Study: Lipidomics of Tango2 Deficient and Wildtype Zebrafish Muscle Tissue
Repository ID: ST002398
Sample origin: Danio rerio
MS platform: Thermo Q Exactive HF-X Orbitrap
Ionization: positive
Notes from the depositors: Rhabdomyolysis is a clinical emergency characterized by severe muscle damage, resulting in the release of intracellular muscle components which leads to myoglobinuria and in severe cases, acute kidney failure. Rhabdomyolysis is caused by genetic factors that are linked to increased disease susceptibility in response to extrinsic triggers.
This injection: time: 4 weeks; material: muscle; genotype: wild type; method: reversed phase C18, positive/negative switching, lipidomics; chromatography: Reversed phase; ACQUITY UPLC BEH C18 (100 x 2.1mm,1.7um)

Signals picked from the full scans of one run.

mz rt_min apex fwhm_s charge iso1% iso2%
929.794 16.61 6.2e6 8 1 70 -
897.846 16.61 3.4e6 7 - - -
1091.979 16.61 2.5e6 27 - - -
1044.891 16.63 2.9e6 15 1 86 47
1205.138 16.65 6.2e6 11 1 87 41
1012.928 16.68 4.6e7 12 1 70 26
717.676 16.68 6.0e6 11 1 50 -
1017.878 16.68 4.1e6 9 1 75 -
995.901 16.68 2.6e6 11 - - -
386.342 16.68 2.5e6 119 - - -
1038.943 16.70 1.4e7 20 1 71 -
713.645 16.70 8.1e6 11 1 53 -
691.660 16.70 7.8e6 8 1 51 -
701.646 16.70 3.4e6 13 1 57 -
1153.012 16.70 2.3e6 11 1 78 -
739.661 16.70 2.2e6 16 - - -
1090.975 16.72 3.1e6 28 - - -
974.913 16.74 4.7e7 14 1 71 28
979.866 16.74 5.6e6 14 1 78 32
995.842 16.74 2.8e6 12 1 67 -
1126.998 16.74 2.7e6 9 1 83 -
1000.928 16.77 1.5e7 20 1 72 -
675.629 16.79 2.4e7 12 1 50 26
969.826 16.79 4.6e6 14 1 65 29
953.852 16.81 1.0e7 15 1 74 30
1004.921 16.81 3.5e6 14 1 69 -
703.660 16.81 2.9e6 16 1 49 -
922.881 16.83 4.5e7 15 1 65 21
649.614 16.83 3.3e7 15 1 46 11
927.836 16.83 5.5e6 16 - - -
943.809 16.83 2.5e6 13 1 58 -
1064.959 16.86 7.1e6 27 1 70 -
1026.944 16.86 5.3e6 24 1 75 -
978.908 16.86 2.4e6 9 - - -
715.661 16.95 8.6e6 16 1 52 -
920.772 16.95 3.3e6 51 1 67 -
808.585 16.97 2.3e6 7 - - -
1009.857 16.99 3.7e6 14 1 68 30
993.882 17.01 7.6e6 14 1 68 30
1044.951 17.01 2.8e6 12 1 60 -
689.645 17.04 3.3e7 11 1 50 19
661.614 17.04 1.8e7 11 1 50 -
1014.944 17.06 1.9e7 25 1 77 32
967.869 17.06 1.4e7 9 1 63 23
1018.936 17.06 4.4e6 8 1 61 -
717.675 17.06 4.1e6 15 1 53 -
983.836 17.06 3.1e6 5 1 59 -
951.894 17.06 3.0e6 7 1 58 -
565.912 17.06 2.5e6 109 1 38 -
663.629 17.08 4.3e7 8 1 47 9
635.598 17.08 1.4e7 10 1 41 -
1066.975 17.08 7.4e6 21 1 78 33
1092.992 17.08 3.4e6 30 - - -
936.897 17.10 5.6e7 8 1 66 22
917.855 17.10 3.3e7 11 1 65 24
1219.153 17.10 3.3e7 11 1 83 36
941.852 17.10 6.8e6 8 1 85 30
1224.108 17.10 3.4e6 11 1 82 39
957.823 17.10 3.3e6 8 1 61 -
992.921 17.10 2.3e6 7 1 55 -
1078.996 17.13 5.7e6 7 1 84 36
805.729 17.13 5.0e6 7 1 53 -
1093.995 17.15 2.9e6 29 - - -
509.849 17.15 2.9e6 117 1 30 -
833.762 17.15 2.4e6 7 - - -
1040.960 17.17 1.5e7 15 1 68 28
1195.126 17.17 1.1e7 10 1 97 45
741.677 17.20 2.3e6 23 1 56 -
745.708 17.22 2.4e6 12 1 56 -
1002.944 17.24 1.0e7 15 1 70 27
703.661 17.26 3.3e6 15 1 51 -
1119.007 17.26 2.5e6 11 1 76 34
976.928 17.31 1.6e7 17 1 72 26
1028.960 17.31 3.7e6 21 1 72 -
981.884 17.31 2.3e6 13 - - -
677.645 17.34 5.6e6 18 1 50 -
950.913 17.38 1.2e7 17 1 66 25
1016.960 17.52 4.7e6 14 1 70 26
901.726 17.64 2.5e6 39 1 69 -
899.709 17.69 2.4e6 37 1 56 -
919.716 17.72 2.4e6 28 - - -
893.699 17.81 2.4e6 28 1 65 -
830.570 18.23 2.9e6 23 1 55 -
778.538 18.23 2.9e6 24 1 44 -
760.585 18.25 5.0e7 24 1 47 15
806.570 18.25 2.2e7 23 1 49 -
782.569 18.25 2.0e7 23 1 47 -
758.570 18.25 1.9e7 22 1 45 -
784.585 18.25 1.6e7 23 1 48 -
734.570 18.25 1.5e7 24 1 41 11
756.554 18.25 1.3e7 24 1 45 -
786.601 18.25 1.3e7 24 1 47 -
780.554 18.25 1.3e7 23 1 50 -
788.616 18.25 9.6e6 24 1 49 13
832.586 18.25 6.8e6 23 1 52 -
834.601 18.25 6.3e6 24 1 50 22
774.601 18.25 6.1e6 24 1 49 10
732.554 18.25 5.3e6 23 1 42 -
746.569 18.25 4.1e6 24 1 42 -
772.585 18.25 3.4e6 23 1 46 -
810.600 18.25 3.1e6 24 1 53 -
804.554 18.25 3.0e6 23 1 55 -
770.569 18.25 2.7e6 22 1 47 -
748.585 18.25 2.6e6 24 1 52 -
820.585 18.25 2.2e6 24 - - -
754.539 18.28 3.0e6 24 1 61 -
759.574 18.69 2.7e6 6 - - -
